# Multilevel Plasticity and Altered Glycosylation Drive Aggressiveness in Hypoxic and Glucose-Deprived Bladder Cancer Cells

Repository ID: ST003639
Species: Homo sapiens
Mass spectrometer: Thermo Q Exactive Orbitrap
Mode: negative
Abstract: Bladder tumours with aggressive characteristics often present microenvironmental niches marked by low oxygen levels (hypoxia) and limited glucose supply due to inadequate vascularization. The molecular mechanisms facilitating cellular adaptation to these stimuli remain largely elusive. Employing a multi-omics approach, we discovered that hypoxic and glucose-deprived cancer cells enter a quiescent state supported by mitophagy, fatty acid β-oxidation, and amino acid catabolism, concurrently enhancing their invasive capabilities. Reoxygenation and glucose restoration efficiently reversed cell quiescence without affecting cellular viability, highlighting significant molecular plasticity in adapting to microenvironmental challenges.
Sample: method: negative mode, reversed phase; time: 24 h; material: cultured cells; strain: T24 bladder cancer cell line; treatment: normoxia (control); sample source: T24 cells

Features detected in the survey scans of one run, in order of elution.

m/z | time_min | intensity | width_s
200.9547 | 11.77 | 1.4e5 | 63
386.2384 | 11.77 | 9.7e4 | 9
323.1543 | 11.77 | 9.6e4 | 21
164.9607 | 11.77 | 6.7e4 | 10
202.9516 | 11.77 | 6.1e4 | 62
295.2651 | 11.79 | 2.8e5 | 9
146.0055 | 11.79 | 1.7e5 | 13
280.9834 | 11.79 | 6.3e4 | 17
134.8882 | 11.79 | 5.7e4 | 12
249.1536 | 11.81 | 7.2e4 | 22
134.9006 | 11.81 | 6.4e4 | 9
556.2781 | 11.81 | 5.9e4 | 17
100.9326 | 11.83 | 2.9e5 | 236
308.1594 | 11.83 | 6.4e4 | 13
354.2049 | 11.85 | 1.9e5 | 16
134.8992 | 11.85 | 6.6e4 | 25
519.2651 | 11.85 | 4.9e4 | 8
165.9347 | 11.85 | 4.7e4 | 14
113.9254 | 11.87 | 1.8e5 | 70
128.9960 | 11.87 | 1.3e5 | 13
134.8887 | 11.87 | 8.4e4 | 56
136.8979 | 11.87 | 7.5e4 | 24
355.1970 | 11.87 | 5.5e4 | 10
350.1265 | 11.87 | 4.8e4 | 10
134.9356 | 11.87 | 4.6e4 | 17
297.1538 | 11.90 | 5.3e5 | 26
267.1445 | 11.90 | 2.2e5 | 26
157.9004 | 11.90 | 1.8e5 | 228
216.8540 | 11.90 | 6.2e4 | 30
313.0983 | 11.90 | 4.5e4 | 16
266.1522 | 11.92 | 6.0e5 | 26
421.2280 | 11.92 | 2.1e5 | 14
555.2747 | 11.92 | 1.7e5 | 24
606.3815 | 11.92 | 9.1e4 | 7
180.9810 | 11.92 | 8.0e4 | 37
168.9808 | 11.92 | 7.9e4 | 125
531.2744 | 11.92 | 6.1e4 | 17
481.2589 | 11.92 | 5.5e4 | 25
325.2030 | 11.92 | 5.1e4 | 9
883.5368 | 11.92 | 4.6e4 | 24
